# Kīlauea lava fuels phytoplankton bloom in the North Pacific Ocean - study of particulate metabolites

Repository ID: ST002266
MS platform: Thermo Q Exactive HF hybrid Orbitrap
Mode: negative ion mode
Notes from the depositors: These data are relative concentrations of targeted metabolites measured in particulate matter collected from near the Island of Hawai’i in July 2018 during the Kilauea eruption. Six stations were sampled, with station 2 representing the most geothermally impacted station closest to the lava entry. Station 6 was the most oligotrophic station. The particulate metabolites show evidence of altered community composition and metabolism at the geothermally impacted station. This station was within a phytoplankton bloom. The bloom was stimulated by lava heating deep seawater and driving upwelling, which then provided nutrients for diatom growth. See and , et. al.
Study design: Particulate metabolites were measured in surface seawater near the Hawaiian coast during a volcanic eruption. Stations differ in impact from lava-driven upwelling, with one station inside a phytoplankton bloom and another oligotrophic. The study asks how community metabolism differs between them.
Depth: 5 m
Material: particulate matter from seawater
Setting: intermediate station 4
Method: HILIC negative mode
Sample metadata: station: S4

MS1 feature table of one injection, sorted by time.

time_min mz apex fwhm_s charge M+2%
11.05 180.8123 1.3e5 18 - -
11.05 114.9351 1.2e5 5 - -
11.05 88.0392 1.0e5 5 - -
11.05 213.7832 4.0e4 10 - -
11.07 178.8146 2.4e5 18 - -
11.07 166.9272 1.9e5 29 - -
11.07 151.9504 1.3e5 27 - -
11.07 91.0580 1.1e5 5 - -
11.07 153.9476 6.4e4 27 - -
11.07 209.9416 6.3e4 22 - -
11.07 211.9389 5.7e4 7 - -
11.07 97.9720 4.9e4 5 - -
11.08 210.9380 9.1e4 42 - -
11.08 84.0079 7.8e4 67 - -
11.08 178.9448 6.8e4 22 - -
11.08 221.0663 5.9e4 7 - -
11.08 159.0657 4.9e4 8 - -
11.08 239.1398 3.9e4 6 - -
11.10 155.0584 3.6e5 11 - -
11.10 120.9538 3.1e5 25 - -
11.10 152.9469 2.7e5 27 - -
11.10 61.0359 9.1e4 7 - -
11.10 121.9546 6.5e4 9 - -
11.10 180.9419 4.5e4 6 - -
11.10 239.1128 3.5e4 8 - -
11.10 125.0052 3.5e4 5 - -
11.11 60.9829 3.2e5 6 - -
11.11 79.9561 2.2e5 10 - -
11.11 176.8167 1.8e5 19 - -
11.11 224.9185 8.6e4 27 - -
11.11 154.0614 7.1e4 12 - -
11.11 270.0661 4.3e4 6 - -
11.11 195.0508 3.7e4 6 - -
11.13 61.1146 2.3e5 6 - -
11.13 114.9351 1.6e5 6 - -
11.13 208.9405 1.3e5 26 - -
11.13 149.9618 5.8e4 32 - -
11.13 170.9366 5.2e4 11 - -
11.13 152.0346 4.5e4 7 - -
11.13 135.0059 4.4e4 17 - -
11.13 249.9880 3.8e4 6 - -
11.13 239.1068 3.5e4 7 - -
11.14 242.0799 2.3e5 8 - -
11.14 95.9749 1.3e5 6 - -
11.14 112.9982 5.1e4 12 - -
11.14 214.7830 4.6e4 13 - -
11.14 130.0273 4.4e4 7 - -
11.14 127.0252 3.4e4 8 - -
11.16 171.0057 1.5e5 8 - -
11.16 292.0727 1.4e5 9 - -
11.16 318.0964 6.9e4 9 - -
11.16 294.0697 6.1e4 6 - -
11.16 114.9006 5.8e4 19 - -
11.16 256.0955 5.5e4 6 - -
11.16 176.9561 4.5e4 11 - -
11.16 117.9276 3.5e4 7 - -
11.17 61.0006 3.0e5 13 - -
11.17 142.9164 2.0e5 26 - -
11.17 150.9585 5.3e4 27 - -
11.17 165.0398 4.6e4 9 - -
11.17 216.7806 4.5e4 12 - -
11.19 284.2679 4.3e4 12 - -
11.19 197.0214 3.8e4 8 - -
11.21 60.9829 3.2e5 6 - -
11.21 106.0400 3.1e5 6 - -
11.21 60.9568 1.2e5 13 - -
11.21 168.9244 8.4e4 26 - -
11.21 404.5595 7.9e4 39 - -
11.21 211.2816 5.4e4 12 - -
11.22 154.9465 1.4e5 8 - -
11.22 61.0089 5.7e4 12 - -
11.24 103.9884 7.4e4 32 - -
11.25 270.0662 7.1e4 9 - -
11.25 60.9739 6.0e4 15 - -
11.25 185.0449 5.9e4 19 - -
11.25 171.1383 5.8e4 16 - -
11.25 226.9154 4.6e4 16 - -
11.27 60.9667 1.2e5 17 - -
11.29 96.9763 1.6e5 18 - -
11.29 104.9852 6.9e4 14 - -
11.29 208.9495 6.2e4 18 - -
11.29 239.1130 4.5e4 7 - -
11.30 61.0096 7.3e4 11 - -
11.30 129.0911 6.7e4 30 - -
11.30 103.0389 6.2e4 6 - -
11.30 174.9404 5.2e4 30 - -
11.30 129.0546 4.9e4 13 - -
11.30 199.1698 4.7e4 8 - -
11.32 125.8991 2.7e5 24 - -
11.32 72.9919 5.1e4 24 - -
11.33 114.9351 2.5e5 13 - -
11.33 184.0068 2.0e5 108 - -
11.33 237.1245 1.5e5 118 - -
11.33 94.9631 6.6e4 24 - -
11.33 140.9647 6.2e4 16 - -
11.35 175.0606 8.3e4 12 - -
11.35 96.9837 5.2e4 7 - -
11.35 222.9696 4.9e4 23 - -
11.37 107.0352 1.5e5 10 - -
11.37 109.0396 1.3e5 7 - -
11.37 132.0557 9.9e4 6 - -
11.37 161.0449 5.7e4 16 - -
11.37 157.0502 5.3e4 11 - -
11.38 227.7220 9.2e4 54 - -
11.38 259.0413 8.1e4 11 - -
11.38 138.0317 7.6e4 12 - -
11.38 94.9239 4.7e4 7 - -
11.38 130.9827 3.6e4 6 - -
11.40 211.0375 1.4e5 11 - -
11.40 60.9793 8.8e4 17 - -
11.40 212.8724 4.6e4 6 - -
11.42 60.8694 3.0e5 13 - -
11.42 60.9570 1.2e5 7 - -
11.42 61.0359 1.1e5 17 - -
11.42 168.0146 4.8e4 7 - -
11.43 101.0233 9.4e4 11 - -
11.43 145.0133 8.2e4 7 - -
11.43 114.9007 4.7e4 10 - -
11.45 128.0343 7.3e4 5 - -
11.45 127.0503 7.0e4 12 - -
11.45 170.9365 5.2e4 8 - -
11.46 171.1383 6.7e4 10 - -
11.46 189.0764 5.2e4 7 - -
11.48 61.0269 1.6e5 9 - -
11.48 166.0499 5.2e4 4 - -
11.49 199.1698 5.7e4 6 - -
11.49 571.9355 4.6e4 13 - -
11.51 60.9566 1.4e5 36 - -
11.51 85.0283 1.4e5 15 - -
11.51 78.9657 9.5e4 65 - -
11.51 347.0327 5.7e4 9 - -
11.51 130.9828 5.3e4 7 - -
11.53 241.0117 1.3e5 8 - -
11.53 195.0506 8.3e4 6 - -
11.53 87.0076 7.2e4 59 - -
11.54 60.9666 6.8e4 10 - -
11.56 289.0418 1.9e5 9 - -
11.56 252.8843 1.6e5 39 - -
11.56 254.8822 1.5e5 41 - -
11.56 159.0655 1.3e5 11 - -
11.56 96.9837 8.7e4 42 - -
11.56 325.0187 8.1e4 12 - -
11.56 152.9258 7.7e4 38 - -
11.56 116.9489 6.0e4 9 - -
11.56 283.6295 5.8e4 31 - -
11.56 152.0345 5.5e4 16 - -
11.57 131.0452 1.1e5 9 - -
11.57 103.0389 7.6e4 18 - -
11.59 114.9352 2.9e5 15 - -
11.59 321.0496 9.4e4 13 - -
11.59 147.0290 5.7e4 26 - -
11.60 95.9790 3.2e5 77 - -
11.60 377.0861 2.2e5 9 - -
11.60 262.1027 2.0e5 13 - -
11.60 213.0737 1.9e5 6 - -
11.60 280.1039 1.4e5 7 - -
11.60 232.9246 1.2e5 19 - -
11.60 411.0956 1.0e5 8 - -
11.60 432.0720 9.2e4 6 - -
11.60 224.9184 7.5e4 6 - -
11.60 313.1044 7.4e4 5 - -
11.60 330.8620 6.6e4 10 - -
11.62 61.1147 3.2e5 7 - -
11.62 60.8694 3.0e5 7 - -
11.62 388.1230 3.0e5 9 - -
11.62 375.1191 2.4e5 10 - -
11.62 210.9314 2.4e5 12 - -
11.62 269.1146 1.4e5 11 - -
11.62 211.1086 1.2e5 7 - -
11.62 243.1351 1.1e5 7 - -
11.62 286.9123 1.1e5 19 - -
11.62 225.1242 9.8e4 11 - -
11.62 77.9684 9.8e4 59 - -
11.62 390.1200 8.6e4 9 - -
11.62 111.0189 5.7e4 29 - -
11.62 169.0135 5.1e4 7 - -
11.64 399.1551 1.9e5 9 - -
11.64 194.9054 1.6e5 49 - -
11.64 350.8674 1.6e5 99 - -
11.64 355.1541 9.7e4 11 - -
11.64 168.9245 6.6e4 18 - -
11.65 154.9466 2.4e5 36 - -
11.65 96.9763 2.0e5 52 - -
11.65 60.9797 7.9e4 10 - -
11.65 187.0245 7.3e4 8 - -
11.65 117.0183 6.4e4 9 - -
11.65 433.1098 4.4e4 7 - -
11.65 103.9978 4.1e4 5 - -
11.67 121.0284 2.5e5 35 - -
11.67 112.9982 6.1e4 8 - -
11.67 111.9257 5.6e4 6 - -
11.68 60.9743 8.2e4 25 - -
11.68 104.9851 7.5e4 17 - -
11.70 270.0663 6.4e4 9 - -
11.73 133.0173 6.1e4 43 - -
11.74 61.0270 1.4e5 16 - -
11.74 89.0232 7.8e4 104 - -
11.74 224.9184 5.2e4 6 - -
11.77 134.9596 2.6e5 53 - -
11.77 112.9845 8.5e4 16 - -
